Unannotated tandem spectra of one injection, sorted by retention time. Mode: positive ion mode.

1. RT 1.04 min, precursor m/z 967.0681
164.0572,15.2
197.1423,11.1
265.0744,10.8
288.0444,12.0
445.9039,11.1
486.7903,12.0
666.7420,12.8
699.7123,15.9
816.1750,11.1
861.3513,11.1
922.0068,100.0
922.1869,10.8
923.0193,24.8
964.0309,12.3

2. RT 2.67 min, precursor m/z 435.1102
81.0317,13.8
105.0607,16.9
110.0668,25.5
126.0626,15.9
136.0610,100.0
137.0606,19.6
152.0582,16.7
155.0835,13.8
164.0699,13.8
216.0862,39.3
335.1527,14.8
389.6944,16.1
395.7095,15.9
416.1938,14.8

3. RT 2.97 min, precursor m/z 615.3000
116.0677,14.3
155.0816,25.4
171.0748,17.4
286.1386,100.0
287.1415,21.7
383.1899,37.5
384.1974,15.3
410.1786,18.7
413.2230,11.2
440.2183,19.0
472.7339,13.7
606.3127,13.9
613.3252,12.1
615.3015,10.9

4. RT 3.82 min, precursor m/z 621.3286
84.0377,79.2
116.0688,74.0
116.0859,85.7
145.0977,72.7
176.0602,83.1
203.0982,80.5
215.1298,80.5
243.1457,77.9
322.1874,77.9
426.9935,77.9
445.2161,84.4
492.2353,80.5
513.9788,74.0
540.0056,100.0

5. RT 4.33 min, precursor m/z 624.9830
188.1595,18.3
402.1057,18.3
457.9892,19.0
524.6010,21.6
528.0009,20.0
538.8994,27.0
539.9054,20.9
540.8890,21.8
605.9590,45.8
607.9532,100.0
608.9592,25.1
609.9555,46.9
622.0368,30.8
623.0253,18.1

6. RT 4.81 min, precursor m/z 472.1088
128.9917,11.3
215.1064,9.6
226.1632,10.0
241.0733,12.3
247.0479,100.0
247.0949,10.0
248.0541,49.9
249.7769,9.4
251.1607,16.7
265.0518,11.8
309.2047,10.3
311.8353,9.1
316.0547,9.1
363.2556,9.6

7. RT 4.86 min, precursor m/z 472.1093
118.0820,8.4
148.1933,7.6
174.1452,7.4
201.1228,6.8
207.0693,9.4
214.1251,7.6
215.1356,7.7
247.0481,100.0
248.0529,45.6
249.1145,10.4
266.0918,7.8
273.0564,9.7
427.1537,8.5
451.2509,7.4

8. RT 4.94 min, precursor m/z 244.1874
86.0911,10.9
105.0642,21.7
115.0579,11.9
118.9172,12.5
120.0427,10.6
130.0663,10.4
145.9801,12.3
158.0658,12.5
159.0649,100.0
172.0724,31.3
173.0948,15.9
184.0807,11.5
193.0911,11.1
229.0090,13.6

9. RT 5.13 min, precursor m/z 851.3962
216.1425,14.8
223.1390,12.0
289.9232,12.0
307.1875,15.0
337.0514,13.3
377.8103,13.7
381.2529,14.2
437.1932,100.0
437.2393,22.7
438.1963,14.0
439.1923,12.4
470.9613,17.0
538.0298,17.4
606.6008,13.5

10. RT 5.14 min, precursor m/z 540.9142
152.9987,54.2
202.9559,17.4
210.0692,50.5
211.0662,20.6
352.9483,100.0
353.9490,22.6
354.9449,64.6
355.9423,21.1
379.0326,62.6
380.0376,19.4
381.0316,73.6
382.0333,15.7
538.9173,32.8
540.9086,65.0

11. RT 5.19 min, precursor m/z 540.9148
152.9998,41.5
200.9530,15.8
210.0677,63.0
352.9481,71.6
353.9505,26.0
354.9475,80.0
355.9490,19.7
379.0320,100.0
380.0362,22.8
381.0322,97.4
382.0306,17.9
444.9254,19.5
538.9190,28.9
540.9154,36.7

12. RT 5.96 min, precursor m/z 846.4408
119.0834,41.4
135.0280,13.0
135.0778,13.6
281.1343,29.9
303.2307,13.0
415.2101,94.0
416.2152,26.4
417.2210,18.6
433.1886,15.1
435.1780,21.8
435.2070,15.4
437.1929,100.0
476.1312,14.1
566.1220,13.2

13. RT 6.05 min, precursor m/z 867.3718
129.0506,17.2
281.1302,15.1
299.2683,14.6
437.1936,32.5
438.2037,20.1
453.1682,100.0
454.1751,30.7
455.1700,15.1
486.7646,17.4
533.0212,14.9
549.1907,21.7
592.0468,14.9
606.5577,18.8
606.9984,14.6

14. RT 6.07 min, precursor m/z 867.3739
339.2929,9.8
415.2058,14.3
416.9047,8.9
437.1953,21.8
438.2027,18.4
451.2025,8.8
453.1685,100.0
454.1679,19.7
455.1649,18.2
503.0334,11.2
584.2184,9.1
588.2950,8.8
605.5516,11.9
653.1195,12.3

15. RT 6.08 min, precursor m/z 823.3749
142.1249,13.5
195.1187,14.7
228.1678,13.1
240.0931,12.2
281.1436,12.5
384.0649,12.7
437.1904,100.0
437.2540,16.7
438.0981,12.2
438.1910,20.8
439.2016,18.6
478.7285,12.5
483.1052,14.9
650.6323,12.2

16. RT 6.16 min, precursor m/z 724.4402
104.8713,9.2
111.0507,10.0
119.0892,10.0
133.0831,9.4
152.8317,10.2
184.0814,9.5
199.1655,10.0
304.0601,9.8
313.3219,17.5
324.1814,9.7
437.1920,100.0
438.1978,35.9
439.1968,20.3
453.1728,19.2

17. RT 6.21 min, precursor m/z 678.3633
86.0967,13.0
135.0764,21.8
209.1149,24.4
312.0181,12.5
334.8730,13.6
379.0752,12.1
437.1932,100.0
437.9813,15.2
438.2019,31.0
439.2147,14.7
472.8575,13.0
493.2624,14.9
494.2643,15.4
496.9568,12.5

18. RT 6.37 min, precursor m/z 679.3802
117.0583,10.3
199.0254,12.2
263.0108,11.8
301.9912,12.4
303.1226,11.8
309.2120,13.3
319.2188,14.0
354.9090,10.9
437.1954,100.0
438.1966,21.4
439.2242,12.0
515.3366,10.3
580.4286,10.7
677.3843,11.4

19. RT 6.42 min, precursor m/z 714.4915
121.0994,12.6
252.2717,17.2
270.8016,11.9
282.2802,100.0
283.2786,35.0
284.2889,14.9
296.1269,11.2
300.2871,30.0
302.1463,20.8
401.2378,11.4
437.1953,72.9
437.2350,15.7
437.9735,11.4
438.2011,24.3

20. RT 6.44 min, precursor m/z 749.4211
173.0976,12.8
184.0732,14.2
211.0831,18.7
335.2219,23.5
336.2294,13.4
337.1039,16.4
337.2014,24.8
338.1132,13.4
339.2508,24.8
406.2862,15.1
437.1933,100.0
437.2346,14.0
438.1945,32.5
439.2039,16.4

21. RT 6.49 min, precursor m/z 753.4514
313.2659,7.4
336.2239,9.1
337.2045,10.3
339.2493,33.2
340.2523,16.0
435.1779,9.9
437.1943,100.0
437.2432,12.4
438.1969,32.9
439.2010,11.2
440.1932,8.7
476.2829,7.9
542.3146,7.5
613.2979,8.3

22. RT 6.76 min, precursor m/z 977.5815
184.0718,24.1
313.2725,38.3
314.2852,19.6
339.2897,31.7
436.2814,39.3
437.2766,14.0
454.2936,100.0
455.2937,43.9
456.2955,11.4
496.3257,13.3
522.3558,22.8
523.3602,15.5
524.2968,23.5
525.2906,10.8

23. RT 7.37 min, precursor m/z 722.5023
133.0808,23.4
138.0510,27.3
184.0727,100.0
291.2296,31.1
292.2397,18.3
335.2542,17.1
341.3092,18.1
349.2654,39.6
482.3210,18.6
526.2936,17.1
546.3441,17.5
582.5467,20.0
705.4784,19.0
722.5025,17.3

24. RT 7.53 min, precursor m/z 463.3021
125.0845,6.7
132.1012,6.6
135.0834,6.7
148.9906,7.3
159.0823,8.4
167.0678,6.7
184.0785,7.9
209.0860,7.2
271.1613,7.5
275.1727,8.9
294.3172,12.7
303.0801,6.8
417.3914,7.3
463.3008,100.0

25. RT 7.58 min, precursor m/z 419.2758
84.0816,10.1
109.1007,9.8
119.0973,10.8
127.0351,10.2
143.0885,11.0
145.0953,9.8
147.1119,9.2
161.1348,10.1
175.0567,9.6
187.1574,10.1
206.0560,10.5
229.0002,11.4
279.1115,11.1
419.2769,100.0

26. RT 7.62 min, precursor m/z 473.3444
95.0851,12.8
121.0643,15.4
133.0877,11.5
152.0758,11.5
158.0585,11.3
190.1745,12.8
247.2170,12.3
249.1824,11.9
293.2091,11.3
321.2854,12.6
325.9520,15.0
397.2616,10.9
411.2979,16.2
473.3437,100.0

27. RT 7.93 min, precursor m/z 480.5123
89.0594,19.2
115.0090,10.5
133.0856,18.1
184.0755,9.9
241.2803,9.6
242.2787,9.9
254.2825,12.5
256.2642,18.6
283.1715,14.5
333.1982,10.8
359.2662,9.8
371.2326,10.4
404.3971,10.1
480.5156,100.0

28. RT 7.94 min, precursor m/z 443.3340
81.0649,9.6
98.9796,6.7
100.0743,7.1
125.0822,8.1
140.0751,10.6
185.0286,7.4
209.0821,7.1
239.1635,10.7
243.1487,6.8
268.9463,7.2
410.2259,6.7
441.1818,6.7
441.2319,6.7
443.3358,100.0

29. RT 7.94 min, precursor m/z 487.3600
86.0912,13.8
109.0944,11.8
174.0613,17.7
183.0440,14.6
184.0727,14.4
211.0701,12.4
245.2237,12.8
325.1519,13.2
329.1969,13.4
335.0001,17.1
343.1626,14.6
372.8311,17.1
399.1613,13.0
487.3609,100.0

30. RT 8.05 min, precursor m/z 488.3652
119.0844,11.9
150.0944,9.6
186.0118,9.6
186.0552,10.0
203.1438,10.3
287.1517,11.3
305.1535,13.2
324.2463,10.8
325.1346,9.6
340.1577,10.1
379.2227,9.8
389.3371,9.8
413.1266,9.6
488.3660,100.0

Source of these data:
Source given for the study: Pseudomonas aeruginosa group
Mass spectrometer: maXis
Health: cystic fibrosis
Setting: pH 5
Material: sputum culture in artificial CF medium
Project: WinCF pH Experiments
